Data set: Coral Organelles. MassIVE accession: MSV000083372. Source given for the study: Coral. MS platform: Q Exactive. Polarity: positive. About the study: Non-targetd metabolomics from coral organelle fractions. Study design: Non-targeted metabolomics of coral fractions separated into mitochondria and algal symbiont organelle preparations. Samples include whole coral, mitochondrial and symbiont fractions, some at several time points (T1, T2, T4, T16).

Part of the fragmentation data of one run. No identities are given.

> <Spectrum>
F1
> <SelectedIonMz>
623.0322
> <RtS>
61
mz,Relative
248.003,83
291.935,91
292.918,100
311.936,127
351.951,113
413.972,102
415.958,95
456.000,100
475.997,136
477.988,308
540.004,999
557.974,86
558.018,455
623.034,682
//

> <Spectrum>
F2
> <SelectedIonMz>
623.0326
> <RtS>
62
mz,Relative
289.944,97
331.953,131
351.961,82
393.970,201
413.976,183
415.972,157
455.987,228
457.981,57
475.994,222
477.989,395
540.006,999
541.007,131
558.018,365
623.032,995
//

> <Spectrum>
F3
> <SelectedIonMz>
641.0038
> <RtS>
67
mz,Relative
204.974,57
282.926,46
338.952,46
517.999,75
518.968,42
520.001,115
539.994,89
582.029,75
601.959,60
602.020,999
603.030,225
604.021,65
622.019,53
637.965,47
//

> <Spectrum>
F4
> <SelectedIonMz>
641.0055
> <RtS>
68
mz,Relative
156.996,61
317.994,51
331.918,54
396.930,51
540.017,55
561.997,50
582.012,115
601.908,59
602.022,999
603.023,180
604.039,114
622.017,67
637.976,69
641.001,370
//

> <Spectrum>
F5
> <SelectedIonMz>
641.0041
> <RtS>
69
mz,Relative
103.005,42
156.066,37
229.939,35
310.016,34
351.962,48
456.989,39
518.018,43
520.022,38
540.001,65
582.012,46
601.330,41
602.024,999
603.029,181
641.010,67
//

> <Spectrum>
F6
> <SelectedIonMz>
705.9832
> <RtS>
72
mz,Relative
480.041,75
497.929,69
508.704,71
582.014,158
602.019,393
621.925,79
622.060,107
627.827,72
644.010,999
644.997,109
645.036,92
659.978,62
685.969,119
705.989,661
//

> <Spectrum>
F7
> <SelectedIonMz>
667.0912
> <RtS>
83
mz,Relative
125.984,33
269.003,29
301.046,26
329.950,26
539.947,26
540.002,187
558.025,47
601.910,27
602.007,79
622.025,999
623.036,230
624.014,47
//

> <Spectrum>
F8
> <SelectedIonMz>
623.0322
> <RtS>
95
mz,Relative
289.941,76
331.953,122
351.959,89
393.971,243
413.976,162
415.973,131
455.987,192
457.982,61
475.994,231
477.989,390
540.006,999
541.010,109
558.016,322
623.032,978
//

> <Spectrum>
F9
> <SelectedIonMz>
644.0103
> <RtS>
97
mz,Relative
435.972,79
450.107,71
456.000,186
518.004,154
539.996,140
580.046,104
582.019,206
601.949,88
602.026,999
603.017,101
619.953,79
637.960,84
639.987,72
644.012,822
//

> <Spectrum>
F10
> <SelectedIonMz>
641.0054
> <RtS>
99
mz,Relative
179.070,67
313.211,66
318.931,65
393.952,66
435.975,74
477.826,67
517.966,83
518.024,90
562.993,73
572.912,66
581.986,122
601.949,162
602.022,999
603.044,99
//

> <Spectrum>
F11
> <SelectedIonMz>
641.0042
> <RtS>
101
mz,Relative
230.945,48
290.984,55
393.948,49
477.995,75
540.002,47
542.032,62
582.022,107
601.919,65
602.021,999
603.027,168
604.033,42
605.507,43
631.011,43
641.003,153
//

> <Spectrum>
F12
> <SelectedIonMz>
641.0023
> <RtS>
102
mz,Relative
290.136,46
314.957,45
358.942,44
380.942,41
393.965,65
517.983,58
539.999,93
582.020,102
601.862,58
601.934,66
602.015,999
603.025,145
622.037,61
640.996,119
//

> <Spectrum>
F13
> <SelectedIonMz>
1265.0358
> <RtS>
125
mz,Relative
126.047,55
571.049,56
644.013,999
645.014,167
646.007,135
//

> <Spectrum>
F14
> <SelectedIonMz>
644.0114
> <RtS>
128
mz,Relative
232.980,78
296.932,66
455.990,152
457.987,80
468.932,71
500.005,69
540.004,136
582.018,92
601.951,94
602.022,999
603.029,105
604.037,68
639.978,88
644.013,872
//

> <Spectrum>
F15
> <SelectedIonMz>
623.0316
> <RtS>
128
mz,Relative
289.942,71
331.953,118
351.960,84
393.969,226
413.976,145
415.972,135
455.987,207
457.982,59
475.993,238
477.988,369
540.005,999
541.008,110
558.017,272
623.033,962
//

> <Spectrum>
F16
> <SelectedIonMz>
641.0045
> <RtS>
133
mz,Relative
276.882,30
287.950,32
455.988,56
456.040,33
477.971,34
518.000,45
540.007,64
582.009,97
602.021,999
603.034,94
604.040,50
628.067,30
637.846,38
641.000,72
//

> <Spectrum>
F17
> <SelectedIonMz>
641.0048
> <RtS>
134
mz,Relative
167.033,40
327.132,48
352.948,50
383.042,55
477.981,61
540.010,61
543.661,45
581.931,50
582.020,62
601.949,67
602.027,999
603.038,123
622.027,79
641.010,45
//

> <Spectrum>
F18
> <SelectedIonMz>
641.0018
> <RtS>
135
mz,Relative
393.961,33
455.914,34
518.006,47
542.011,53
561.926,32
562.001,44
582.015,62
583.018,53
599.947,44
602.019,999
603.020,192
622.010,39
637.966,36
641.010,54
//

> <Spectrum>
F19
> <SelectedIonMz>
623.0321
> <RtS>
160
mz,Relative
289.942,67
331.953,116
351.959,94
393.969,235
413.976,151
415.973,143
455.986,196
457.981,66
475.992,238
477.989,400
540.005,999
541.007,108
558.015,318
623.032,856
//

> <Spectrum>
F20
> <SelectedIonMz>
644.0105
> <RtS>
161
mz,Relative
146.000,62
371.969,60
402.231,60
402.900,66
420.134,62
517.889,65
517.999,76
538.018,108
582.012,86
602.026,999
603.013,108
619.958,85
639.968,88
644.012,505
//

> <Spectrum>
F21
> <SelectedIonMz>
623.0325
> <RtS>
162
mz,Relative
289.942,75
331.952,135
351.958,94
393.970,238
413.976,165
415.972,147
455.986,217
457.982,61
475.992,248
477.989,410
540.005,999
541.008,109
558.016,337
623.031,841
//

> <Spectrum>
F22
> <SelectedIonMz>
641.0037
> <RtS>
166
mz,Relative
178.082,60
333.013,57
455.984,80
540.007,75
542.003,54
562.008,61
579.217,58
582.017,130
601.889,48
601.935,84
602.022,999
603.011,94
604.024,59
622.052,48
//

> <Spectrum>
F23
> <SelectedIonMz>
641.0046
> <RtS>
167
mz,Relative
160.963,53
406.946,51
458.707,55
519.005,70
538.910,58
540.005,81
562.028,99
582.016,115
585.232,53
586.936,54
601.952,77
602.029,999
603.027,235
640.998,127
//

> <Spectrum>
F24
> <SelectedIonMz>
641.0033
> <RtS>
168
mz,Relative
300.884,56
310.992,42
320.002,47
337.970,41
405.021,41
455.976,70
469.143,48
530.104,43
540.000,118
562.017,55
582.017,106
602.025,999
603.030,189
604.019,88
//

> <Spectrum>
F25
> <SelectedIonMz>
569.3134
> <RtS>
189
mz,Relative
156.108,24
159.000,23
159.066,111
160.071,18
162.999,16
237.886,21
241.068,54
263.065,18
292.949,20
308.955,16
311.027,16
350.989,17
542.628,16
569.315,999
//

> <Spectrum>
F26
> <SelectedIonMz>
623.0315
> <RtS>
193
mz,Relative
289.942,72
331.953,132
351.960,71
393.970,217
413.977,141
415.972,118
455.988,213
457.983,58
475.994,207
477.990,384
540.006,999
541.009,93
558.018,327
623.033,938
//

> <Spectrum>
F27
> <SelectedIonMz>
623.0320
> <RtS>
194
mz,Relative
289.941,83
331.951,164
351.957,82
393.969,265
413.974,158
415.969,130
455.983,205
457.980,83
475.991,271
477.987,400
540.002,999
541.005,131
558.013,362
623.028,909
//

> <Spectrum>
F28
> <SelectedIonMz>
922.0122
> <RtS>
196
mz,Relative
167.062,18
191.017,21
351.152,15
375.092,15
497.121,27
534.471,15
546.404,20
566.952,19
677.970,20
679.462,17
789.994,45
864.507,19
912.918,15
922.013,999
//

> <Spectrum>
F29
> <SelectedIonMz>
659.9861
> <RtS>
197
mz,Relative
136.074,39
149.100,36
195.110,46
205.027,38
369.086,41
518.009,40
569.345,45
602.007,92
603.018,60
635.712,37
655.148,49
657.371,999
658.292,44
658.368,538
//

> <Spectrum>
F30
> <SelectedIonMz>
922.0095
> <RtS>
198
mz,Relative
158.893,22
293.247,24
301.059,35
301.130,31
319.067,33
461.115,25
465.344,23
535.370,21
677.964,26
685.548,28
686.116,25
779.048,24
789.980,26
922.014,999
//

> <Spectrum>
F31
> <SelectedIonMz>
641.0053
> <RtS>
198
mz,Relative
112.081,73
136.080,105
308.674,78
311.013,80
324.113,88
389.095,73
501.993,88
540.013,107
582.025,146
602.024,999
603.021,213
616.801,122
622.034,89
638.682,79
//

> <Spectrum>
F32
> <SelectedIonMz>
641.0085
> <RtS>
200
mz,Relative
253.167,74
278.691,111
323.157,90
340.141,79
395.180,79
435.987,82
450.287,96
539.999,281
558.001,94
582.016,95
601.798,80
602.022,999
603.022,259
640.999,115
//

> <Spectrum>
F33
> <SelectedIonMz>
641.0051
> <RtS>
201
mz,Relative
159.072,74
290.001,87
296.853,75
384.961,74
451.085,75
518.006,73
526.918,85
563.243,80
582.020,205
602.026,999
603.026,229
604.043,105
622.033,80
633.905,88
//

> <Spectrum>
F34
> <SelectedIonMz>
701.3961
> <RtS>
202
mz,Relative
97.065,68
129.102,69
190.122,81
355.240,73
433.023,77
471.118,70
493.229,74
529.920,71
562.073,88
622.042,83
644.009,396
644.995,84
690.159,69
701.391,999
//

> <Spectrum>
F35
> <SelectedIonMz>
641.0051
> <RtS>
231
mz,Relative
111.080,78
250.946,71
269.094,70
314.942,68
319.992,93
486.976,66
518.016,116
540.022,77
582.036,94
602.025,999
603.022,115
622.026,71
623.295,68
640.998,72
//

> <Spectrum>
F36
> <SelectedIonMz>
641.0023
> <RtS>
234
mz,Relative
99.075,62
133.085,124
186.971,60
197.078,63
221.133,60
329.221,71
373.955,60
381.169,70
393.989,66
507.098,72
582.015,74
602.021,999
603.010,129
637.964,62
//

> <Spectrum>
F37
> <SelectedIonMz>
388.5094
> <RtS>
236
mz,Relative
113.027,820
131.084,773
133.976,809
139.078,832
142.950,678
191.135,820
223.032,690
227.122,642
247.164,999
280.107,713
282.988,809
303.129,809
338.108,856
358.156,713
//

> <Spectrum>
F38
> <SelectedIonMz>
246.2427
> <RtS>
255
mz,Relative
102.094,79
105.073,45
106.085,145
120.074,51
124.084,99
138.005,51
160.986,41
179.041,46
198.908,35
210.228,37
222.080,41
228.235,210
229.237,88
246.240,999
//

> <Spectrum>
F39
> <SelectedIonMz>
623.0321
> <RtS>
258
mz,Relative
289.942,69
331.953,113
351.960,82
393.971,226
413.977,131
415.972,131
455.988,191
457.987,54
475.992,212
477.989,374
540.007,999
541.008,127
558.016,313
623.033,867
//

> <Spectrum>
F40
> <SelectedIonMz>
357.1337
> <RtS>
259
mz,Relative
270.103,268
271.102,31
280.084,25
281.094,34
296.107,111
297.112,999
298.117,179
325.107,25
//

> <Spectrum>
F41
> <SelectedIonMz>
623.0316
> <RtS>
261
mz,Relative
289.943,69
331.954,125
351.960,82
393.970,213
413.978,141
415.972,142
455.987,196
457.985,64
475.994,216
477.990,414
540.005,999
541.009,134
558.016,336
623.033,952
//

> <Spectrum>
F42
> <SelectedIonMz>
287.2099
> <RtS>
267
mz,Relative
148.090,46
159.112,46
179.055,60
183.000,54
193.789,63
203.143,137
213.128,52
219.103,83
219.173,999
220.172,130
232.051,56
245.032,64
281.897,47
285.130,56
//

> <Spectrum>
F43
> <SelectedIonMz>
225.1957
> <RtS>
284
mz,Relative
100.114,80
120.994,60
134.995,48
137.059,62
143.119,828
145.119,54
165.054,60
181.122,66
190.959,49
192.008,56
207.031,60
209.028,62
225.196,999
//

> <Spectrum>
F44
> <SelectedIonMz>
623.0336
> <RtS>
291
mz,Relative
289.943,76
331.954,111
351.958,81
393.969,235
413.977,174
415.973,148
455.987,209
457.983,69
475.993,254
477.988,412
540.005,999
541.008,123
558.017,324
623.032,842
//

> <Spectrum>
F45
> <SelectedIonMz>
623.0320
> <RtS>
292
mz,Relative
289.944,82
331.954,107
351.960,81
393.969,222
413.976,161
415.971,149
455.987,192
457.985,65
475.994,228
477.989,371
540.006,999
541.008,117
558.017,325
623.033,979
//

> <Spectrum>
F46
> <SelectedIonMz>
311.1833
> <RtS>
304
mz,Relative
111.045,132
142.948,46
153.058,212
181.051,96
181.129,55
191.104,191
199.147,49
209.115,999
210.120,216
219.082,47
230.036,49
237.108,159
238.119,66
247.097,68
//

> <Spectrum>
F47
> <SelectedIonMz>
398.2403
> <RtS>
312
mz,Relative
115.962,52
116.957,48
133.971,253
135.121,41
148.952,57
170.059,51
181.084,40
189.045,53
207.041,40
266.937,52
292.908,52
373.980,47
396.190,41
398.240,999
//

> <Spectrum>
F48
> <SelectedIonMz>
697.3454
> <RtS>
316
mz,Relative
163.165,52
164.932,45
216.066,45
222.111,45
248.058,48
293.004,52
321.006,45
375.158,53
376.893,47
535.297,197
536.291,56
577.221,49
622.043,69
697.343,999
//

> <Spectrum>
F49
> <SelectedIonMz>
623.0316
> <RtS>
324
mz,Relative
289.942,66
331.951,96
351.959,81
393.971,246
413.977,139
415.973,174
455.986,211
457.982,77
475.992,246
477.988,408
540.005,999
541.010,110
558.017,322
623.032,944
//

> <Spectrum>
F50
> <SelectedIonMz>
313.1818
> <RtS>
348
mz,Relative
105.065,81
109.097,79
122.098,69
141.001,86
171.010,210
171.082,117
187.112,999
199.111,208
209.128,118
211.137,69
213.129,87
223.101,74
227.143,100
269.196,104
//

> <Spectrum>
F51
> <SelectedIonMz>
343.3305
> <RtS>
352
mz,Relative
117.036,27
169.090,27
176.116,34
179.186,30
215.012,31
255.230,479
256.235,123
261.182,30
282.223,43
282.278,999
283.283,232
284.287,46
326.307,194
327.306,61
//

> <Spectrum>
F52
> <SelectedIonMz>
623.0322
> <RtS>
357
mz,Relative
289.942,89
331.954,105
351.961,96
393.970,220
413.977,149
415.972,127
455.988,194
457.983,71
475.994,236
477.990,381
540.006,999
541.010,113
558.017,329
623.033,902
//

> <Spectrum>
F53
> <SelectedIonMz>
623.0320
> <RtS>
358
mz,Relative
289.942,66
331.952,133
351.958,78
393.970,263
413.977,137
415.973,148
455.988,222
457.982,68
475.995,239
477.989,395
540.005,999
541.009,115
558.016,341
623.032,885
//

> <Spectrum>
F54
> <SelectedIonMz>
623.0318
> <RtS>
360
mz,Relative
289.944,67
331.955,135
351.961,87
393.970,238
413.976,129
415.971,120
455.987,226
457.979,52
475.994,234
477.988,450
540.005,999
541.010,110
558.017,338
623.031,921
//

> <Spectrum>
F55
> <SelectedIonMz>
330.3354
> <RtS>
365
mz,Relative
102.089,49
106.088,61
157.044,23
228.127,24
229.051,25
258.279,25
284.891,27
286.305,73
312.325,176
313.337,67
315.181,26
330.333,999
//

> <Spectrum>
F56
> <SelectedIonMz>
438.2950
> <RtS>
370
mz,Relative
98.095,67
155.011,45
179.066,50
189.020,41
210.191,45
261.188,40
266.285,999
267.288,284
273.144,41
282.076,37
284.294,175
368.879,46
387.349,45
420.301,65
//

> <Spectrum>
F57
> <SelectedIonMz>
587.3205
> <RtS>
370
mz,Relative
135.063,66
190.011,76
243.078,70
245.198,72
265.992,98
315.229,92
316.235,80
331.199,64
355.192,95
413.977,105
531.256,84
558.018,229
585.401,81
587.319,999
//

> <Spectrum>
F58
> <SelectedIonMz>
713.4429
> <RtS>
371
mz,Relative
190.064,27
219.112,29
250.138,26
272.828,30
288.147,29
343.138,29
365.105,26
371.152,74
399.251,30
473.768,27
525.134,29
623.059,27
710.435,29
713.449,999
//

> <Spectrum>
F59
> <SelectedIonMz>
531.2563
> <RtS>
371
mz,Relative
120.088,65
133.087,70
142.938,88
146.996,96
176.029,61
233.175,70
299.063,61
365.156,60
371.157,54
381.150,55
411.303,236
450.255,59
485.262,53
531.260,999
//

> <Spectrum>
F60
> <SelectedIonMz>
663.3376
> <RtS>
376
mz,Relative
104.107,19
141.078,15
160.123,16
184.075,17
193.119,19
281.217,16
317.171,16
365.120,16
418.047,16
471.986,19
543.384,85
583.374,26
622.035,24
663.336,999
//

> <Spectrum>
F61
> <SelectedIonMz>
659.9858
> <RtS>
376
mz,Relative
143.092,273
187.063,251
251.087,299
319.178,221
365.138,343
447.768,229
543.375,527
561.404,999
562.398,656
577.298,284
577.359,413
602.034,232
657.314,332
658.313,402
//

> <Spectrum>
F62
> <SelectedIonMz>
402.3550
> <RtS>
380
mz,Relative
133.975,81
147.081,44
149.989,128
191.961,46
193.036,45
221.027,42
245.958,44
261.135,48
283.211,57
283.262,999
284.270,127
355.958,47
358.256,46
382.394,42
//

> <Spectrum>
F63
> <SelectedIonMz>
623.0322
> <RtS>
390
mz,Relative
289.943,75
331.954,139
351.959,101
393.970,236
413.975,160
415.972,167
455.987,194
457.984,76
475.994,237
477.989,429
540.006,999
541.005,126
558.016,335
623.032,927
//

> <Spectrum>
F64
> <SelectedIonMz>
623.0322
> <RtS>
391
mz,Relative
289.942,80
331.953,128
351.959,86
393.970,224
413.977,167
415.970,147
455.988,208
457.983,62
475.992,230
477.989,369
540.005,999
541.008,103
558.017,316
623.032,855
//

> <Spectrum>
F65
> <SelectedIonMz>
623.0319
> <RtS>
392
mz,Relative
331.953,151
351.958,97
353.954,75
393.969,234
413.976,155
415.971,155
455.986,214
457.984,72
475.994,252
477.989,409
540.006,999
541.008,141
558.016,351
623.032,890
//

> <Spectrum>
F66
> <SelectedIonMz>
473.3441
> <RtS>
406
mz,Relative
127.897,30
142.938,68
198.916,31
213.123,40
222.146,35
247.091,38
251.047,45
265.130,45
301.138,30
307.086,37
307.110,49
330.207,36
471.235,201
473.341,999
//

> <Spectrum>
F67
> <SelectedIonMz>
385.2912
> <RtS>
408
mz,Relative
114.093,35
121.093,23
161.132,29
168.095,35
177.938,23
188.952,23
230.129,23
267.256,23
273.178,32
297.284,198
298.276,34
309.146,23
324.327,142
385.292,999
//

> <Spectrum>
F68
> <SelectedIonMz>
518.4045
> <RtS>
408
mz,Relative
104.108,999
105.112,57
132.103,233
133.103,64
180.958,30
184.082,34
239.082,32
253.048,33
255.210,30
256.264,41
393.284,39
396.228,26
407.157,27
518.402,968
//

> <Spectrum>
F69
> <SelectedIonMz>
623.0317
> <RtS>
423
mz,Relative
289.943,85
331.954,129
333.947,66
351.961,82
393.969,244
413.978,180
415.974,153
455.985,195
475.993,191
477.990,409
540.005,999
541.009,122
558.016,358
623.031,909
//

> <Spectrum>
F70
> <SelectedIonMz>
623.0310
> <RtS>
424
mz,Relative
289.945,65
331.952,113
351.957,86
393.971,194
413.976,173
415.972,137
455.987,212
457.984,69
475.992,198
477.988,394
540.006,963
541.012,113
558.018,311
623.033,999
//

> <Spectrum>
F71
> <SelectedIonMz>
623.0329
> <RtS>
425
mz,Relative
289.943,90
331.954,124
351.961,71
393.970,223
413.977,162
415.972,138
455.986,227
457.985,71
475.992,250
477.990,392
540.005,999
541.010,131
558.017,309
623.032,853
//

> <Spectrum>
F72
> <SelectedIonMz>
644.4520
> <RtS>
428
mz,Relative
104.108,999
105.072,43
105.114,58
132.102,411
133.105,33
184.073,26
519.266,43
644.455,802
//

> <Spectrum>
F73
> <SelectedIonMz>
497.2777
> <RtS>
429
mz,Relative
117.074,66
133.102,75
158.960,60
162.057,62
175.156,67
250.094,67
253.094,55
339.085,67
370.078,75
426.191,53
441.220,318
442.231,77
495.337,81
497.274,999
//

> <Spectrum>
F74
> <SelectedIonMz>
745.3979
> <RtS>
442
mz,Relative
101.059,53
158.984,59
184.073,76
259.041,49
272.078,142
273.019,45
311.299,43
315.119,43
381.236,47
384.188,999
385.196,329
386.204,66
413.262,51
647.469,46
//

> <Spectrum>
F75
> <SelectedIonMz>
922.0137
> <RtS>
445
mz,Relative
176.037,34
214.116,37
222.099,38
254.846,33
305.240,43
363.136,33
376.329,39
453.971,36
478.250,37
535.016,40
677.955,47
789.992,35
790.039,56
922.012,999
//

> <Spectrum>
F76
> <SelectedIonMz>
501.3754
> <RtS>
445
mz,Relative
95.065,45
179.147,52
184.884,43
211.005,40
223.131,53
247.162,42
283.270,109
343.067,38
358.161,47
362.312,40
383.166,38
462.334,49
501.371,999
//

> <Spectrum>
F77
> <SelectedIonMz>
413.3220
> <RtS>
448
mz,Relative
101.024,66
125.091,51
148.037,65
184.071,50
185.880,52
247.131,54
253.150,53
283.256,57
321.176,55
336.186,54
413.323,999
//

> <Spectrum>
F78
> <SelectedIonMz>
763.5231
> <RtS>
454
mz,Relative
125.001,72
134.023,65
178.116,69
181.075,62
184.075,619
197.084,63
283.266,68
289.212,69
295.158,61
300.792,62
479.802,61
587.961,69
668.180,65
763.517,999
//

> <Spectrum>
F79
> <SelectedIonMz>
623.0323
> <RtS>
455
mz,Relative
289.947,65
331.952,106
351.959,89
393.968,252
413.977,145
415.972,150
455.988,170
457.983,57
475.993,200
477.989,392
540.006,999
541.005,115
558.016,336
623.033,776
//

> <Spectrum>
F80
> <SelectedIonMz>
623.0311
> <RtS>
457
mz,Relative
289.942,69
331.952,125
351.959,83
393.973,243
413.976,155
415.973,155
455.987,213
457.981,81
475.993,223
477.988,381
540.005,999
541.007,116
558.015,346
623.031,870
//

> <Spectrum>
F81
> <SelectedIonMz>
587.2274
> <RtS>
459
mz,Relative
123.120,121
144.103,127
198.872,101
208.125,142
341.148,113
467.223,109
475.996,140
500.217,100
511.218,247
527.209,145
543.238,172
558.013,204
585.388,124
587.231,999
//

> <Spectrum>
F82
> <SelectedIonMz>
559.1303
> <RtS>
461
mz,Relative
223.066,48
224.068,61
225.052,57
226.049,58
227.044,75
228.042,25
285.010,54
286.010,27
287.011,63
299.063,87
300.063,25
301.058,142
357.067,59
559.130,999
//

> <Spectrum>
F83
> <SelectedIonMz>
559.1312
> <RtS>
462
mz,Relative
109.091,61
223.066,61
225.042,140
226.045,105
227.040,139
228.041,96
287.002,128
300.060,139
301.056,69
306.017,58
357.075,66
361.028,60
485.350,65
559.132,999
//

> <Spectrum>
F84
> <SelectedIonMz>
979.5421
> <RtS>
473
mz,Relative
331.225,12
332.227,11
347.090,9
359.255,9
360.263,12
405.134,16
515.265,8
677.315,96
678.318,39
705.344,86
706.348,32
817.490,20
818.470,9
979.541,999
//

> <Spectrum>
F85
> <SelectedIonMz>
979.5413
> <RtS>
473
mz,Relative
331.223,9
332.228,8
347.091,11
405.137,26
515.257,15
543.287,8
677.313,123
678.320,58
705.345,99
706.344,27
707.356,14
817.486,27
818.495,14
979.539,999
//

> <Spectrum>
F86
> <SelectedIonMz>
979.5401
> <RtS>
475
mz,Relative
127.039,42
161.104,39
161.134,58
178.139,42
184.073,62
229.196,36
380.088,38
415.081,41
480.331,43
618.939,42
677.316,174
705.325,69
706.339,44
979.543,999
//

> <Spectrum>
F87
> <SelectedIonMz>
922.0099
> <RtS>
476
mz,Relative
233.127,38
268.818,38
284.817,67
300.875,48
325.848,49
345.156,42
404.756,52
451.250,37
456.233,38
463.675,38
789.988,73
791.020,39
801.171,41
922.007,999
//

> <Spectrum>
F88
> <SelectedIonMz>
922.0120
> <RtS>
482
mz,Relative
236.912,48
320.247,43
447.357,44
603.474,43
922.016,999
//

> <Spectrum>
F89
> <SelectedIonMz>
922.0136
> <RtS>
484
mz,Relative
165.065,49
184.055,35
184.084,37
195.099,47
202.067,36
264.842,40
274.238,36
284.807,39
368.917,42
394.808,39
487.110,38
574.753,44
678.956,42
922.012,999
//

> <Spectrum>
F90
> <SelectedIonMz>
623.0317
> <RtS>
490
mz,Relative
289.941,83
290.926,74
331.953,128
351.958,95
393.971,241
413.976,175
415.972,145
455.988,224
475.994,239
477.987,445
540.007,999
541.008,131
558.015,319
623.033,896
//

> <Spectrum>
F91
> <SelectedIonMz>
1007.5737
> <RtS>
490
mz,Relative
127.042,47
204.913,48
232.202,60
342.752,52
359.251,53
402.732,45
506.962,48
543.303,67
610.984,45
705.343,137
706.346,125
707.350,70
731.375,50
1007.573,999
//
